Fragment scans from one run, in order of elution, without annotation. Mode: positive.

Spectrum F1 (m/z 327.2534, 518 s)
57.0739 <13>; 109.1081 <4>; 127.1116 <13>; 215.0233 <8>; 224.9758 <12>; 228.0957 <3>; 265.9822 <4>; 266.9846 <22>; 310.2194 <5>; 327.2537 <100>

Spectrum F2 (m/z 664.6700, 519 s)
59.0633 <15>; 278.2830 <13>; 279.2874 <10>; 280.2938 <5>; 370.3505 <7>; 628.6122 <6>; 629.5499 <8>; 646.6424 <56>; 647.5554 <10>; 664.6676 <100>

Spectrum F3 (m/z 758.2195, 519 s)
221.0841 <3>; 281.0494 <13>; 299.0634 <2>; 326.9645 <1>; 341.0170 <7>; 355.0696 <6>; 415.0394 <6>; 429.0876 <9>; 503.1062 <14>; 758.2224 <100>

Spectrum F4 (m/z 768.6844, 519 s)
88.1138 <22>; 184.0729 <3>; 310.3026 <7>; 361.2664 <1>; 361.2847 <3>; 369.3516 <2>; 425.3878 <2>; 545.4597 <3>; 579.5481 <14>; 768.6807 <100>

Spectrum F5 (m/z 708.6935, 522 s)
59.0636 <9>; 88.1114 <7>; 409.3345 <4>; 593.5109 <7>; 667.3239 <11>; 673.5620 <3>; 691.4720 <9>; 691.5110 <7>; 691.6103 <6>; 708.7031 <100>

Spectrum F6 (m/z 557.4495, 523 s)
59.0623 <100>; 167.1578 <14>; 221.0680 <6>; 540.4106 <26>; 557.4464 <74>

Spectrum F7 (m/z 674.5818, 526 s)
88.1165 <1>; 133.0872 <2>; 614.1776 <8>; 616.1716 <7>; 656.6323 <3>; 674.5858 <100>

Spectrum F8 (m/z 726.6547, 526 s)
88.1127 <23>; 357.2092 <7>; 369.3542 <3>; 371.3659 <4>; 543.5016 <4>; 668.6082 <3>; 685.4329 <8>; 691.5652 <4>; 709.6064 <4>; 726.6465 <100>

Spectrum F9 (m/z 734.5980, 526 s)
282.2744 <5>; 369.3410 <4>; 418.3331 <12>; 432.3530 <18>; 436.3390 <10>; 437.3516 <10>; 450.3539 <3>; 616.1570 <6>; 717.5327 <6>; 734.5910 <100>

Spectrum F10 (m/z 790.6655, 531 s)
88.1137 <15>; 184.0703 <2>; 517.3881 <1>; 605.5670 <19>; 660.6339 <5>; 730.4289 <6>; 730.6093 <8>; 739.4040 <5>; 790.6669 <100>

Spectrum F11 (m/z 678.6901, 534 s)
293.3087 <17>; 369.3529 <100>; 580.5433 <40>; 642.6578 <19>; 643.5463 <100>; 660.6542 <79>; 661.5643 <19>; 672.6061 <23>; 672.6343 <69>; 678.6826 <78>

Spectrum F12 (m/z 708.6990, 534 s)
59.0632 <16>; 411.3464 <8>; 437.3641 <2>; 463.3711 <2>; 491.4083 <8>; 519.4373 <8>; 547.4716 <3>; 575.5000 <2>; 632.6278 <5>; 708.6935 <100>

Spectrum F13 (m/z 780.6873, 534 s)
102.1276 <32>; 184.0726 <15>; 698.6674 <14>; 720.4984 <14>; 721.4761 <18>; 721.5103 <18>; 727.5848 <14>; 744.4394 <15>; 745.6293 <100>; 763.6256 <30>

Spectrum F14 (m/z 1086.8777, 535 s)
293.2108 <16>; 311.2219 <26>; 369.3518 <100>; 632.6523 <26>; 679.5711 <72>; 690.5808 <12>; 696.5786 <15>; 696.6041 <42>; 1069.8143 <17>; 1086.8645 <49>

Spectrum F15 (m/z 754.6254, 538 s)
672.6226 <100>

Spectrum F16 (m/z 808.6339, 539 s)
432.3546 <6>; 535.4384 <4>; 748.6103 <100>; 808.6420 <12>

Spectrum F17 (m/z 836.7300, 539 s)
261.2199 <19>; 523.4752 <60>; 545.4554 <36>; 573.4967 <26>; 672.6122 <29>; 672.6468 <14>; 783.6754 <18>; 801.6967 <100>; 801.7382 <18>; 836.7352 <98>

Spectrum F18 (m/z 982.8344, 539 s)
88.1135 <7>; 603.5185 <2>; 637.4852 <4>; 665.5094 <2>; 929.7607 <1>; 947.7673 <3>; 947.8080 <1>; 965.7034 <5>; 965.7753 <1>; 982.8334 <100>

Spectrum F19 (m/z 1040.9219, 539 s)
264.2711 <5>; 430.2686 <12>; 614.6183 <10>; 632.6316 <100>; 650.6456 <58>; 731.4951 <19>; 1040.9178 <5>

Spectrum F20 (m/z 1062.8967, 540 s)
413.2673 <11>; 672.6263 <100>; 1045.8345 <12>; 1062.8995 <60>

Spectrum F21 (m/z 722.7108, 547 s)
59.0631 <18>; 369.3556 <6>; 423.3468 <4>; 425.3680 <5>; 463.3758 <4>; 575.5093 <4>; 646.6517 <4>; 664.6757 <3>; 705.5856 <3>; 722.7103 <100>

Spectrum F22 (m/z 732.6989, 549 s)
88.1128 <14>; 264.2694 <6>; 369.3514 <9>; 370.3547 <18>; 371.3614 <13>; 646.6476 <26>; 664.6488 <5>; 664.6688 <5>; 697.5822 <8>; 732.6965 <100>

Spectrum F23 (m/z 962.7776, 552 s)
339.2901 <6>; 599.5034 <11>; 601.5186 <55>; 623.5013 <10>; 625.5165 <21>; 645.4851 <9>; 647.5013 <4>; 927.7401 <100>; 945.7385 <5>

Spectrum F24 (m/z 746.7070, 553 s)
88.1137 <21>; 102.1279 <6>; 369.3520 <6>; 473.3629 <35>; 501.3979 <14>; 523.4709 <100>; 640.6297 <6>; 686.6348 <9>; 687.6022 <6>; 746.7068 <19>

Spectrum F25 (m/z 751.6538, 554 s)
59.0631 <15>; 88.1127 <5>; 365.1527 <5>; 383.1602 <2>; 545.4602 <2>; 552.4954 <2>; 710.3897 <2>; 734.6085 <2>; 749.1740 <2>; 751.6519 <100>

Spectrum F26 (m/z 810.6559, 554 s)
153.0663 <5>; 184.0731 <11>; 465.3988 <11>; 489.3868 <5>; 495.4415 <4>; 523.4641 <7>; 537.4514 <20>; 565.4802 <9>; 750.5768 <4>; 810.6599 <100>

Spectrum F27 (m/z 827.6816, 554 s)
59.0644 <7>; 139.1209 <3>; 243.0745 <4>; 436.5157 <3>; 681.6326 <9>; 767.5549 <9>; 767.5842 <5>; 792.7194 <4>; 810.7330 <6>; 827.6799 <100>

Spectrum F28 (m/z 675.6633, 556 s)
360.3510 <41>; 638.5711 <5>; 640.6252 <100>; 641.6911 <7>; 642.0671 <7>; 642.2838 <13>; 642.4800 <9>; 642.6693 <6>; 658.6376 <6>; 675.6621 <8>

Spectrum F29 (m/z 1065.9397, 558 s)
149.0228 <10>; 279.1593 <6>; 391.2837 <100>; 640.6271 <75>; 658.6365 <4>; 675.6647 <29>; 1065.9404 <24>

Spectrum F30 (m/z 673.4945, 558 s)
161.1318 <6>; 274.2657 <5>; 304.2324 <7>; 358.3412 <15>; 368.3311 <6>; 369.3487 <37>; 370.3537 <87>; 371.3575 <40>; 638.6164 <100>; 656.6303 <6>

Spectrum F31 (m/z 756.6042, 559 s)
337.2412 <21>; 355.2514 <7>; 397.2959 <2>; 696.5840 <37>; 714.6193 <2>; 756.6057 <100>

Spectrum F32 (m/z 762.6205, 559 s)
463.3774 <20>; 465.3928 <56>; 491.4081 <24>; 519.4399 <13>; 545.4543 <16>; 573.4899 <20>; 601.5189 <20>; 680.6176 <100>; 702.6028 <6>; 745.6351 <6>

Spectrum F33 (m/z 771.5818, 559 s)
352.2075 <7>; 360.3569 <4>; 431.2876 <8>; 640.6189 <11>; 706.4576 <4>; 709.5354 <4>; 711.5635 <18>; 712.5835 <4>; 753.5787 <6>; 771.5843 <100>

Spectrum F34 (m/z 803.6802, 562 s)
59.0635 <7>; 413.2652 <100>; 597.4846 <4>; 803.6835 <60>

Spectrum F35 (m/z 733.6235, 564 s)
69.0461 <17>; 88.1123 <4>; 365.2126 <6>; 369.3523 <39>; 370.3555 <27>; 698.5685 <5>; 698.5939 <9>; 698.6332 <4>; 715.6049 <15>; 733.6287 <100>

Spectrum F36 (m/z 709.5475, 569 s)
147.1177 <1>; 243.2158 <1>; 305.2524 <2>; 341.2118 <13>; 367.3372 <3>; 368.3430 <5>; 369.3535 <22>; 370.3535 <27>; 674.5955 <14>; 709.5531 <100>

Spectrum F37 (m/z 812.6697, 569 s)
184.0712 <2>; 197.0803 <10>; 467.4095 <13>; 515.4097 <2>; 539.4056 <4>; 573.4880 <2>; 575.5081 <2>; 623.5010 <3>; 795.6314 <12>; 812.6694 <100>

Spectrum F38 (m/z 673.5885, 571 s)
135.1168 <4>; 189.1607 <4>; 287.2778 <4>; 303.2245 <4>; 305.2522 <14>; 367.3363 <17>; 369.3499 <76>; 370.3569 <5>; 613.3931 <8>; 673.5931 <100>

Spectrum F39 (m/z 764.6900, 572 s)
102.1279 <43>; 465.3939 <47>; 467.4087 <21>; 491.4083 <7>; 493.4236 <100>; 519.4399 <37>; 521.4539 <40>; 547.4688 <85>; 575.5043 <25>; 579.5355 <40>

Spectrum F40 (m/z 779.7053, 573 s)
59.0625 <67>; 221.0481 <7>; 237.0426 <6>; 473.3148 <7>; 474.3269 <11>; 491.3387 <13>; 492.3387 <13>; 744.6268 <100>; 761.6530 <6>; 762.6337 <26>

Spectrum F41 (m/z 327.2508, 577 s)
57.0728 <10>; 57.0831 <4>; 127.1097 <10>; 168.0644 <6>; 215.0254 <3>; 224.9766 <32>; 251.0412 <3>; 266.9871 <40>; 267.0068 <11>; 327.2511 <100>

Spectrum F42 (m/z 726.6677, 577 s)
88.1118 <4>; 439.3797 <8>; 453.3930 <25>; 467.4093 <23>; 481.4231 <23>; 495.4411 <5>; 509.4544 <20>; 523.4675 <6>; 537.4896 <16>; 726.6575 <100>

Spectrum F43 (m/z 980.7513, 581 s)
291.2312 <8>; 655.4901 <11>; 963.7255 <100>; 980.7544 <25>

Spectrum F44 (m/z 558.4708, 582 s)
59.0647 <19>; 88.1128 <100>; 355.2780 <16>; 355.2928 <17>; 369.2610 <30>; 383.3068 <18>; 383.3168 <17>; 397.2944 <28>; 475.0225 <13>; 558.4760 <61>

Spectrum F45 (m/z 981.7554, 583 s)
291.2331 <6>; 656.4952 <8>; 964.7263 <100>; 981.7593 <31>

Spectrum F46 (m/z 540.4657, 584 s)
95.0875 <3>; 157.1029 <12>; 221.1365 <10>; 225.0670 <2>; 253.1082 <3>; 403.3423 <10>; 540.4673 <100>

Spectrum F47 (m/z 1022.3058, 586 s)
59.0627 <4>; 625.5099 <1>; 821.6631 <1>; 1022.3007 <100>

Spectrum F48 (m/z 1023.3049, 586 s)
59.0612 <5>; 963.3676 <1>; 987.8641 <4>; 1003.8599 <3>; 1023.2960 <100>

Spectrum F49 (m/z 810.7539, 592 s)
59.0640 <4>; 88.1134 <25>; 184.0713 <25>; 509.4579 <7>; 523.4608 <6>; 551.4983 <22>; 793.5995 <5>; 793.6751 <5>; 797.6654 <39>; 810.7460 <100>

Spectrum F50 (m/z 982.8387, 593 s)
88.1128 <6>; 601.5197 <3>; 798.6628 <3>; 824.6811 <4>; 897.6796 <5>; 899.6844 <3>; 900.7155 <70>; 923.6567 <4>; 965.7330 <25>; 982.8339 <100>

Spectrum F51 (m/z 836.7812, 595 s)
59.0617 <14>; 88.1128 <100>; 523.4731 <53>; 549.4851 <38>; 551.5054 <67>; 577.5152 <83>; 579.5342 <36>; 605.5496 <32>; 716.4529 <34>; 819.6909 <17>

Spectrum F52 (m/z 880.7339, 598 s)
197.0811 <19>; 535.4712 <7>; 559.4692 <3>; 561.4802 <1>; 575.5031 <1>; 845.6893 <2>; 862.8033 <4>; 863.6890 <17>; 877.8615 <1>; 880.7263 <100>

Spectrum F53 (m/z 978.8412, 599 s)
100.1137 <1>; 102.1279 <25>; 623.5178 <2>; 859.5449 <1>; 925.6313 <1>; 934.6631 <3>; 943.7954 <8>; 961.8287 <4>; 975.7109 <2>; 978.8418 <100>

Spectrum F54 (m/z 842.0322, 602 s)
522.4554 <60>; 544.5348 <81>; 552.4975 <41>; 776.5475 <49>; 824.7354 <100>

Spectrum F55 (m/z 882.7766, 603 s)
197.0805 <39>; 198.0839 <16>; 561.4851 <79>; 585.4857 <29>; 587.5011 <24>; 589.5166 <12>; 597.4868 <18>; 623.5008 <21>; 864.8177 <44>; 865.7089 <100>

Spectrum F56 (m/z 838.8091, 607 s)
59.0628 <5>; 88.1126 <100>; 551.5059 <29>; 565.4753 <7>; 579.5309 <11>; 761.5040 <13>; 773.5151 <4>; 773.5464 <9>; 791.5552 <5>

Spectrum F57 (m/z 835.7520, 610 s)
59.0626 <3>; 521.4562 <10>; 523.4703 <10>; 547.4732 <13>; 549.4898 <10>; 575.4999 <12>; 577.5143 <6>; 603.5361 <6>; 715.4534 <3>; 835.7411 <100>

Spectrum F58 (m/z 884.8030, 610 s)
585.4858 <26>; 587.5027 <100>; 589.5178 <31>; 597.4855 <13>; 599.5036 <61>; 601.5176 <13>; 849.7302 <5>; 867.7415 <44>

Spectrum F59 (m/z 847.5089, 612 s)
547.4709 <56>; 548.4745 <50>; 549.4866 <100>; 550.4901 <87>; 573.4863 <62>; 574.4899 <61>; 575.5017 <58>; 576.5054 <60>; 601.5180 <48>; 602.5217 <54>

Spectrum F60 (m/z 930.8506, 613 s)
102.1285 <53>; 930.8452 <100>

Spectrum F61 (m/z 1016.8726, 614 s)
88.1132 <16>; 625.5270 <6>; 627.5265 <6>; 954.7174 <6>; 955.7088 <8>; 956.7121 <100>; 956.7412 <34>; 957.6998 <27>; 999.6906 <15>; 1016.8633 <88>

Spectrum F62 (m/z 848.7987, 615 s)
548.4750 <41>; 549.4819 <61>; 550.4911 <76>; 551.4956 <82>; 574.4913 <74>; 575.4958 <100>; 576.5060 <50>; 577.5091 <60>; 603.5255 <42>; 831.7344 <33>

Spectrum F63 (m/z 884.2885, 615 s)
563.4986 <15>; 573.4850 <49>; 575.4995 <63>; 577.5146 <31>; 579.8239 <28>; 580.8309 <34>; 599.4989 <56>; 601.5152 <41>; 855.7494 <20>; 884.2811 <100>

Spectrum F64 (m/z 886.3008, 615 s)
563.4984 <5>; 564.5014 <8>; 581.8358 <62>; 582.8360 <6>; 588.5107 <5>; 612.5029 <5>; 612.8908 <5>; 613.8895 <30>; 867.8350 <32>; 886.2925 <100>

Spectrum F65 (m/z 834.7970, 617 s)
535.4719 <60>; 537.4872 <90>; 547.4703 <15>; 549.4865 <35>; 561.4871 <100>; 563.5026 <46>; 575.5026 <90>; 577.5198 <9>; 589.5182 <26>; 817.7283 <6>

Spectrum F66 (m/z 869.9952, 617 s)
535.4689 <43>; 537.4813 <40>; 537.4996 <30>; 549.4934 <24>; 561.4766 <25>; 561.4998 <41>; 563.4974 <34>; 572.5782 <46>; 575.5018 <100>; 852.8397 <44>

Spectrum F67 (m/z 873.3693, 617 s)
573.4878 <33>; 575.5021 <100>; 576.5061 <15>; 577.5174 <30>; 578.5212 <5>; 599.5026 <80>; 600.5074 <12>; 601.5182 <16>; 855.7421 <29>; 856.7446 <7>

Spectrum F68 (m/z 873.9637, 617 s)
573.4872 <43>; 574.4904 <62>; 575.5012 <78>; 576.5042 <100>; 577.5179 <42>; 578.5208 <61>; 599.5019 <69>; 600.5049 <96>; 602.5209 <43>; 856.7443 <99>

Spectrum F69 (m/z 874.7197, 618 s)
574.4905 <32>; 575.4985 <63>; 576.5058 <92>; 577.5101 <100>; 578.5208 <33>; 579.5250 <31>; 599.5029 <22>; 600.5059 <73>; 601.5104 <87>; 857.7487 <64>

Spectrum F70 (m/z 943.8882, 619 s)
88.1140 <100>; 89.1166 <11>

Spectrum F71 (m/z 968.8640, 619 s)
88.1139 <40>; 968.8625 <100>

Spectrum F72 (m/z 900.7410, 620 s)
577.5093 <17>; 599.5002 <29>; 600.5062 <71>; 601.5123 <100>; 602.5226 <82>; 603.5262 <97>; 604.5379 <32>; 605.5410 <35>; 627.5257 <20>; 883.7654 <87>

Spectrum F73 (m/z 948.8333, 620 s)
311.2376 <6>; 339.2907 <7>; 601.5201 <47>; 603.5349 <100>; 625.5191 <10>; 627.5342 <19>; 649.5197 <51>; 651.5352 <13>; 675.5319 <6>; 931.7744 <34>

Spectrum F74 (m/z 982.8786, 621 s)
102.1288 <36>; 965.7192 <3>; 982.8768 <100>

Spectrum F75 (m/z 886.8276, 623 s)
575.5006 <5>; 587.5013 <51>; 589.5167 <100>; 591.5322 <15>; 599.5022 <54>; 601.5166 <40>; 603.5315 <5>; 613.5178 <7>; 868.8439 <7>; 869.7543 <35>

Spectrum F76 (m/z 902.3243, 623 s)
578.5198 <39>; 579.5195 <53>; 580.5233 <36>; 597.8626 <69>; 601.5113 <26>; 602.5161 <36>; 604.5308 <23>; 613.8867 <31>; 884.7639 <37>; 902.3162 <100>

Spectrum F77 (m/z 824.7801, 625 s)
523.4690 <25>; 524.4753 <57>; 525.4795 <60>; 549.4902 <25>; 550.4921 <83>; 551.4969 <100>; 552.5089 <19>; 553.5112 <25>; 578.5234 <42>; 579.5247 <56>

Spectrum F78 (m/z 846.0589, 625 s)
379.3300 <38>; 525.4857 <100>; 550.4914 <45>; 551.4899 <68>; 553.5248 <57>; 579.5220 <35>; 601.5155 <36>; 758.5792 <93>; 828.8047 <70>; 828.8338 <42>

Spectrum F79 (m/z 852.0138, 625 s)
550.4903 <26>; 551.4968 <53>; 552.5031 <54>; 553.5105 <43>; 554.5135 <33>; 576.5079 <48>; 577.5114 <100>; 578.5162 <90>; 579.5242 <27>; 580.5292 <21>

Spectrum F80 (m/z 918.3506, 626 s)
611.9055 <4>; 612.8857 <30>; 613.8905 <100>; 614.8992 <30>; 918.3495 <73>

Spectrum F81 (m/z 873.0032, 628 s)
313.2746 <7>; 551.5013 <29>; 551.5306 <9>; 573.4904 <35>; 575.5032 <100>; 577.5186 <30>; 599.5016 <99>; 601.5228 <27>; 605.5464 <8>; 855.7394 <38>

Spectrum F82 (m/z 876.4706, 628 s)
575.5022 <47>; 576.5062 <92>; 577.5164 <53>; 578.5219 <83>; 579.5225 <12>; 601.5181 <43>; 602.5225 <100>; 603.5274 <19>; 604.5350 <8>; 858.7595 <14>

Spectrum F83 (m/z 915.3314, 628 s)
609.8643 <7>; 610.8724 <64>; 611.8794 <65>; 612.8852 <44>; 613.8905 <17>; 614.8932 <3>; 915.3311 <100>

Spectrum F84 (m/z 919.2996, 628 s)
612.8854 <9>; 613.8912 <79>; 614.8944 <100>; 615.9007 <12>

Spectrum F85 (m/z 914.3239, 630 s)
601.5153 <2>; 603.5319 <2>; 608.8615 <3>; 609.8660 <34>; 610.8724 <37>; 611.8789 <29>; 612.8850 <17>; 613.8915 <7>; 895.8664 <7>; 914.3266 <100>

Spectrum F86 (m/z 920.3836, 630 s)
613.8911 <35>; 614.8955 <85>; 615.8978 <100>; 616.9006 <5>

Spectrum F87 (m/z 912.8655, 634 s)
264.2688 <16>; 565.5206 <13>; 591.5338 <100>; 613.5198 <23>; 614.6211 <14>; 625.5184 <27>; 630.6213 <17>; 632.6330 <56>; 894.8609 <71>; 895.7742 <27>

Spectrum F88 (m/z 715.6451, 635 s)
369.3528 <85>; 370.3564 <100>

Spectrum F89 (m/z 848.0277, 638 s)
548.4786 <38>; 548.5958 <14>; 550.4827 <14>; 551.4810 <52>; 551.5092 <100>; 574.4886 <15>; 575.5023 <5>; 760.5728 <22>; 760.5938 <6>; 830.8571 <41>

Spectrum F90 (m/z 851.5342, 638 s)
549.4843 <5>; 550.4901 <4>; 551.5016 <57>; 552.5059 <51>; 577.5182 <95>; 578.5212 <100>

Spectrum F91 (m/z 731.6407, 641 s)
59.0626 <42>; 123.1153 <2>; 184.0730 <27>; 369.3543 <19>; 410.3866 <4>; 672.5989 <39>; 731.6416 <100>

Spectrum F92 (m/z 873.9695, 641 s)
574.4993 <34>; 574.5950 <97>; 575.5037 <57>; 576.5037 <100>; 591.5428 <26>; 599.4990 <54>; 600.5010 <71>; 786.5934 <27>; 856.7433 <60>; 856.8357 <22>

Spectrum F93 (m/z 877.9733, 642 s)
575.5023 <12>; 576.5065 <24>; 577.5184 <66>; 578.5211 <100>; 579.5336 <11>; 580.5367 <21>; 603.5339 <45>; 604.5374 <84>; 606.5487 <4>; 860.7760 <7>

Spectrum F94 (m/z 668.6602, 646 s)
369.3517 <40>; 370.3556 <100>; 371.3591 <70>

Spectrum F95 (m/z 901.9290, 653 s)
600.6038 <33>; 601.5160 <59>; 602.5247 <75>; 602.6169 <100>; 603.5350 <32>; 604.5353 <68>; 604.6415 <24>; 883.7756 <61>; 884.7736 <33>; 884.8737 <57>

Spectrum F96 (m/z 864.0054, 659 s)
563.5397 <48>; 564.5403 <100>; 577.5176 <9>; 578.5216 <16>; 589.5552 <38>; 590.5578 <100>; 604.5401 <4>; 846.7961 <27>

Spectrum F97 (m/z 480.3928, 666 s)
88.1132 <100>; 89.1160 <44>; 90.1227 <5>; 149.0250 <5>; 372.9681 <4>; 445.3698 <4>; 480.3987 <89>

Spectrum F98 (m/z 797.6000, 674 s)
233.2272 <5>; 243.2047 <7>; 273.2711 <9>; 327.2185 <12>; 369.2316 <15>; 369.2548 <6>; 369.3503 <100>; 527.2164 <14>; 737.5708 <78>; 755.5781 <42>

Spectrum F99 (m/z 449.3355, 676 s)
59.0628 <97>; 149.0212 <12>; 432.2743 <11>; 449.3345 <100>

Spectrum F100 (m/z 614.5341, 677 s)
88.1129 <72>; 281.0162 <11>; 453.3623 <10>; 453.3934 <15>; 563.3453 <24>; 563.3743 <15>; 579.3737 <20>; 579.5261 <38>; 597.3725 <16>; 614.5325 <100>

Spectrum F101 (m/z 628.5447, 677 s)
102.1302 <21>; 327.2453 <10>; 355.2890 <25>; 383.3197 <9>; 411.3629 <6>; 439.3800 <6>; 439.3940 <14>; 467.4060 <27>; 577.3597 <5>; 628.5534 <100>

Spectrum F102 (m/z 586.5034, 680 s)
88.1127 <83>; 313.2699 <4>; 397.2977 <5>; 413.2654 <4>; 425.3629 <11>; 551.5038 <9>; 569.4265 <6>; 586.4993 <100>

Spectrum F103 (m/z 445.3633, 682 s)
137.0580 <10>; 179.1009 <9>; 185.1115 <15>; 289.2863 <11>; 307.2877 <45>; 324.9297 <8>; 333.1024 <12>; 369.3535 <13>; 427.3618 <48>; 445.3651 <100>

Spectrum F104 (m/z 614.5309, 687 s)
88.1131 <79>; 281.0166 <25>; 299.0300 <11>; 341.3008 <11>; 489.0511 <15>; 563.3517 <25>; 579.3768 <45>; 579.5371 <61>; 597.3764 <33>; 614.5358 <100>

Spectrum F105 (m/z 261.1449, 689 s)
98.9765 <100>; 99.9801 <19>; 139.9990 <16>; 140.9733 <18>; 141.0047 <16>; 158.9992 <17>; 159.0326 <26>; 160.0000 <26>; 201.0243 <18>; 201.0658 <26>

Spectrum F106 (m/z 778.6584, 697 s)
221.0446 <10>; 237.0430 <8>; 473.3315 <19>; 479.3021 <5>; 491.3423 <12>; 743.6179 <100>; 760.6337 <4>; 761.6245 <27>; 778.6514 <77>

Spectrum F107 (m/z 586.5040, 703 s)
88.1126 <72>; 327.2564 <5>; 355.2860 <5>; 383.3226 <9>; 397.3266 <7>; 413.2615 <8>; 425.3582 <7>; 551.4990 <7>; 569.4241 <5>; 586.5028 <100>

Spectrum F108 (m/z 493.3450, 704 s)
102.1282 <100>; 103.1311 <26>; 327.2564 <5>; 349.2368 <6>; 493.3495 <85>

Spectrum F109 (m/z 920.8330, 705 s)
369.3500 <12>; 619.5996 <9>; 621.6201 <13>; 623.5770 <100>; 647.5759 <31>; 647.6346 <37>; 903.8646 <5>

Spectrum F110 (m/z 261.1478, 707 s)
98.9755 <100>; 99.9784 <29>; 139.9999 <23>; 141.0031 <22>; 158.9953 <38>; 159.0308 <16>; 159.9989 <37>; 160.0371 <12>; 180.9795 <12>; 201.0701 <19>

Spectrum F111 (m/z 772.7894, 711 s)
279.2304 <6>; 298.2782 <4>; 475.5233 <37>; 492.5505 <8>; 531.5143 <4>; 571.6246 <5>; 643.6253 <5>; 731.4379 <5>; 755.7598 <79>; 772.7908 <100>

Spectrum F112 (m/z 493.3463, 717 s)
102.1284 <100>; 103.1313 <25>; 327.2513 <7>; 349.2348 <6>; 493.3492 <92>

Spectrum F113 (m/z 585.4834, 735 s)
59.0626 <35>; 481.0583 <5>; 508.3318 <12>; 525.2551 <5>; 585.4858 <100>

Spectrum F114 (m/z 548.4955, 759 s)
107.0493 <16>; 149.0595 <40>; 167.0695 <23>; 419.3505 <80>; 468.3880 <12>; 475.4138 <100>; 489.2520 <15>; 531.4098 <37>; 531.4749 <15>; 548.5016 <73>

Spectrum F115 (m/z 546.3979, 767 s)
329.2614 <12>; 355.2841 <39>; 356.2875 <89>; 357.2906 <100>; 383.3143 <20>; 384.3191 <48>; 385.3199 <74>; 427.3039 <14>; 529.3790 <16>; 546.3984 <55>

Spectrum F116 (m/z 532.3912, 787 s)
143.0157 <34>; 327.2513 <7>; 329.2136 <39>; 371.2427 <14>; 497.3452 <5>; 515.4127 <100>; 532.3891 <15>

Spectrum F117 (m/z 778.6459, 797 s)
221.0475 <11>; 237.0423 <8>; 473.3283 <16>; 491.3381 <16>; 725.6036 <4>; 743.6184 <100>; 761.6285 <27>; 778.6569 <78>

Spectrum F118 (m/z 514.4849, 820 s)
88.1133 <100>; 270.9543 <7>; 325.2388 <40>; 327.2507 <17>; 327.2626 <4>; 353.2673 <66>; 355.2845 <39>; 413.2705 <10>; 514.4844 <82>

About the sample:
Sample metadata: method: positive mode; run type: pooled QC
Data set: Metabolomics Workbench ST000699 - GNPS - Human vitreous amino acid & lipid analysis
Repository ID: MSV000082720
